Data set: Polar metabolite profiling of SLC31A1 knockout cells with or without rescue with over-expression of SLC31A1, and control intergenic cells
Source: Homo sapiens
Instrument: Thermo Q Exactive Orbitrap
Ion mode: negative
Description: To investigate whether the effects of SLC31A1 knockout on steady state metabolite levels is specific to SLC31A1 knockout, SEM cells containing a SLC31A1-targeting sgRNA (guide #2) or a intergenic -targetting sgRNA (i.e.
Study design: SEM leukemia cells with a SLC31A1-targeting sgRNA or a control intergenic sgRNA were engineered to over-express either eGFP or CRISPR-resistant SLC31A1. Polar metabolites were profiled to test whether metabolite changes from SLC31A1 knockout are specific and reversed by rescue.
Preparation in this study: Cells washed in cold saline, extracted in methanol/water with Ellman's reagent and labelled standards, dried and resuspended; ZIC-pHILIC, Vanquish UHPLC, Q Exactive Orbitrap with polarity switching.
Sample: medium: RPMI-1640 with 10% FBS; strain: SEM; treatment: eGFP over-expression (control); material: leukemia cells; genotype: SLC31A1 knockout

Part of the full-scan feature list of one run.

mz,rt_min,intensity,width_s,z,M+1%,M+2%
197.977,10.13,5.5e5,18,-,-,-
144.030,10.13,5.1e5,32,-,-,-
365.002,10.13,4.5e5,10,-,-,-
930.086,10.13,4.0e5,10,-,-,-
139.015,10.13,3.4e5,42,-,-,-
446.034,10.13,3.2e5,15,1,16,-
494.891,10.16,3.1e6,32,-,-,-
466.003,10.16,1.0e6,15,1,27,12
447.992,10.16,8.1e5,13,-,-,-
791.941,10.16,4.9e5,46,-,-,-
134.048,10.16,4.9e5,5,-,-,-
598.037,10.16,4.3e5,7,-,-,-
336.070,10.16,4.1e5,10,-,-,-
496.888,10.16,3.7e5,27,-,-,-
274.057,10.18,5.0e5,25,-,-,-
393.045,10.18,3.9e5,8,-,-,-
428.027,10.19,1.0e6,14,1,11,-
248.078,10.19,3.4e5,13,-,-,-
319.043,10.19,3.3e5,3,-,-,-
327.030,10.20,5.4e5,8,1,7,-
405.007,10.20,3.2e5,8,-,-,-
277.931,10.21,9.7e5,17,-,-,-
487.101,10.21,6.9e5,11,-,-,-
448.005,10.21,5.3e5,13,-,-,-
337.106,10.21,4.0e5,9,-,-,-
141.019,10.21,3.8e5,24,-,-,-
205.036,10.21,3.1e5,16,-,-,-
329.902,10.21,3.0e5,24,-,-,-
429.059,10.24,9.1e5,11,1,18,-
277.960,10.24,8.5e5,15,-,-,-
495.893,10.24,8.2e5,32,-,-,-
199.991,10.24,5.2e5,94,-,-,-
197.997,10.24,5.1e5,13,-,-,-
222.062,10.24,4.6e5,6,-,-,-
327.985,10.26,7.9e5,10,-,-,-
755.076,10.26,6.8e5,14,1,32,-
147.023,10.26,6.6e5,5,-,-,-
220.046,10.26,4.4e5,9,-,-,-
313.045,10.26,4.4e5,14,-,-,-
186.038,10.26,4.1e5,14,-,-,-
219.015,10.26,3.7e5,16,-,-,-
281.935,10.26,3.3e5,6,-,-,-
406.959,10.26,3.3e5,12,1,9,-
377.054,10.26,3.2e5,10,-,-,-
320.080,10.28,2.6e6,9,1,13,-
268.030,10.28,3.3e5,14,-,-,-
328.981,10.29,2.9e6,10,1,10,7
76.970,10.29,2.9e6,16,-,-,-
323.029,10.29,1.4e6,11,1,16,-
80.965,10.29,1.1e6,61,-,-,-
250.007,10.29,8.8e5,11,-,-,-
147.023,10.29,7.5e5,6,-,-,-
319.083,10.29,6.2e5,10,-,-,-
229.952,10.29,5.7e5,8,-,-,-
147.035,10.29,4.8e5,10,-,-,-
260.934,10.29,4.4e5,10,-,-,-
346.008,10.29,4.3e5,8,-,-,-
303.036,10.29,4.3e5,13,2,20,-
277.923,10.29,3.9e5,14,-,-,-
247.955,10.29,3.8e5,10,-,-,-
277.956,10.29,3.7e5,14,-,-,-
216.945,10.29,3.3e5,8,-,-,-
291.053,10.29,3.1e5,10,-,-,-
319.048,10.31,9.8e5,10,-,-,-
251.004,10.32,3.1e6,11,-,-,-
246.955,10.32,3.1e6,11,-,-,-
184.955,10.32,1.9e6,11,-,-,-
103.040,10.32,1.6e6,13,-,-,-
73.030,10.32,1.3e6,11,-,-,-
337.024,10.32,1.0e6,8,1,11,-
359.979,10.32,7.3e5,9,1,25,-
173.026,10.32,5.6e5,16,-,-,-
364.070,10.32,5.3e5,24,-,-,-
294.050,10.32,4.5e5,8,-,-,-
297.883,10.32,4.4e5,22,-,-,-
248.041,10.32,3.6e5,14,-,-,-
186.953,10.32,3.4e5,13,-,-,-
268.916,10.32,3.2e5,8,-,-,-
273.038,10.32,3.1e5,9,-,-,-
613.141,10.34,9.8e5,13,1,27,-
628.058,10.34,8.9e5,11,-,-,-
101.024,10.34,2.9e6,13,-,-,-
302.534,10.34,1.2e6,13,-,-,-
147.024,10.34,8.9e5,10,-,-,-
147.049,10.34,4.1e5,19,-,-,-
169.012,10.34,3.9e5,11,-,-,-
364.058,10.36,1.2e6,9,-,-,-
346.047,10.37,2.1e6,10,-,-,-
403.969,10.37,6.0e5,8,1,17,-
202.072,10.37,5.3e5,22,-,-,-
192.911,10.37,4.2e5,34,-,-,-
196.903,10.37,3.5e5,24,-,-,-
135.895,10.37,3.0e5,21,-,-,-
272.883,10.42,2.5e6,19,-,-,-
273.883,10.42,5.5e5,16,-,-,-
195.906,10.42,1.5e6,24,-,-,-
458.903,10.42,1.0e6,21,1,15,59
372.971,10.42,9.4e5,12,1,22,-
295.885,10.42,6.0e5,22,-,-,-
127.999,10.42,3.2e5,34,-,-,-
258.039,10.44,4.7e5,11,-,-,-
383.047,10.45,2.0e6,10,1,19,-
165.040,10.45,1.5e6,27,-,-,-
390.982,10.45,1.2e6,10,1,14,12
154.947,10.45,7.2e5,45,-,-,-
157.014,10.45,6.6e5,14,-,-,-
198.954,10.45,6.2e5,45,-,-,-
273.943,10.45,6.1e5,8,-,-,-
465.970,10.45,5.2e5,6,1,21,-
218.031,10.45,5.0e5,45,-,-,-
394.945,10.45,3.7e5,14,-,-,-
468.959,10.45,3.0e5,11,1,36,-
294.994,10.47,9.6e5,13,-,-,-
419.069,10.47,5.2e5,10,-,-,-
308.956,10.47,4.9e5,10,-,-,-
209.030,10.48,3.5e6,14,1,7,-
290.945,10.48,3.5e6,11,1,9,3
427.054,10.48,2.7e6,9,1,14,-
408.047,10.48,2.5e6,10,-,-,-
363.038,10.48,2.4e6,10,1,14,5
390.037,10.48,2.3e6,8,-,-,-
96.978,10.48,1.3e6,14,-,-,-
362.042,10.48,8.2e5,8,-,-,-
447.959,10.48,7.5e5,8,1,23,-
229.944,10.48,6.3e5,7,1,19,-
381.049,10.48,5.9e5,16,-,-,-
217.016,10.48,5.2e5,11,-,-,-
294.831,10.48,4.0e5,6,1,8,-
487.021,10.48,4.0e5,8,1,39,-
226.950,10.48,3.9e5,10,-,-,-
586.993,10.48,3.7e5,11,1,29,-
394.987,10.48,3.7e5,8,-,-,-
401.058,10.50,1.6e6,11,-,-,-
426.058,10.50,6.3e5,10,-,-,-
76.970,10.50,3.0e6,58,-,-,-
99.009,10.50,2.8e6,24,1,6,-
85.030,10.50,1.6e6,27,-,-,-
127.004,10.50,7.9e5,13,-,-,-
245.030,10.50,6.7e5,11,-,-,-
463.954,10.50,6.7e5,8,1,25,-
83.014,10.50,6.2e5,22,-,-,-
293.052,10.50,6.0e5,12,-,-,-
152.981,10.50,5.9e5,14,-,-,-
249.025,10.50,4.7e5,12,-,-,-
130.999,10.50,4.0e5,16,-,-,-
421.024,10.50,4.0e5,11,-,-,-
253.050,10.50,3.7e5,10,-,-,-
200.950,10.53,1.4e6,19,-,-,-
173.009,10.53,1.0e6,19,-,-,-
233.011,10.53,8.8e5,13,1,10,-
388.967,10.53,4.5e5,14,1,8,-
345.027,10.53,3.8e5,10,-,-,-
232.925,10.53,3.5e5,8,-,-,-
110.025,10.53,3.4e5,40,-,-,-
116.035,10.53,3.4e5,61,-,-,-
251.041,10.56,1.8e6,13,1,14,-
189.021,10.56,7.1e5,14,-,-,-
394.992,10.56,5.8e5,27,-,-,-
440.999,10.56,5.6e5,10,1,16,22
163.113,10.56,3.1e5,53,-,-,-
304.946,10.58,5.5e5,11,-,-,-
426.042,10.58,1.9e6,13,1,30,-
245.939,10.58,1.4e6,11,-,-,-
310.989,10.58,1.1e6,13,1,8,-
127.004,10.58,1.1e6,6,-,-,-
399.042,10.58,7.1e5,10,1,17,-
266.999,10.58,6.8e5,13,-,-,-
361.023,10.58,6.6e5,12,1,15,-
242.945,10.58,6.2e5,13,-,-,-
154.015,10.58,5.4e5,73,-,-,-
246.938,10.58,4.8e5,11,-,-,-
423.053,10.58,3.7e5,10,-,-,-
309.992,10.58,3.4e5,13,-,-,-
262.950,10.58,3.4e5,12,-,-,-
197.996,10.58,3.0e5,8,-,-,-
142.999,10.58,3.0e5,21,-,-,-
415.037,10.60,3.0e6,10,1,13,2
228.997,10.60,1.7e6,12,-,-,-
602.988,10.60,6.0e5,14,-,-,-
459.001,10.60,5.4e5,8,-,-,-
437.019,10.61,1.2e6,8,1,16,-
118.999,10.61,6.9e5,14,-,-,-
378.037,10.61,4.7e5,15,-,-,-
100.041,10.61,4.3e5,26,-,-,-
456.993,10.61,4.1e5,10,-,-,-
479.949,10.61,4.0e5,13,1,32,-
438.983,10.61,3.3e5,10,-,-,-
112.999,10.61,3.0e5,58,-,-,-
379.033,10.64,1.7e6,15,1,13,-
153.991,10.64,3.1e5,29,-,-,-
156.960,10.67,6.4e5,11,-,-,-
453.994,10.68,3.5e6,10,1,12,6
154.981,10.69,5.3e5,11,-,-,-
205.035,10.69,4.7e5,11,-,-,-
302.052,10.71,4.8e5,17,-,-,-
133.014,10.72,3.4e6,5,-,-,-
229.012,10.72,6.9e5,10,-,-,-
641.945,10.72,6.0e5,10,1,24,11
480.983,10.72,5.1e5,16,-,-,-
449.939,10.72,3.9e5,8,1,27,-
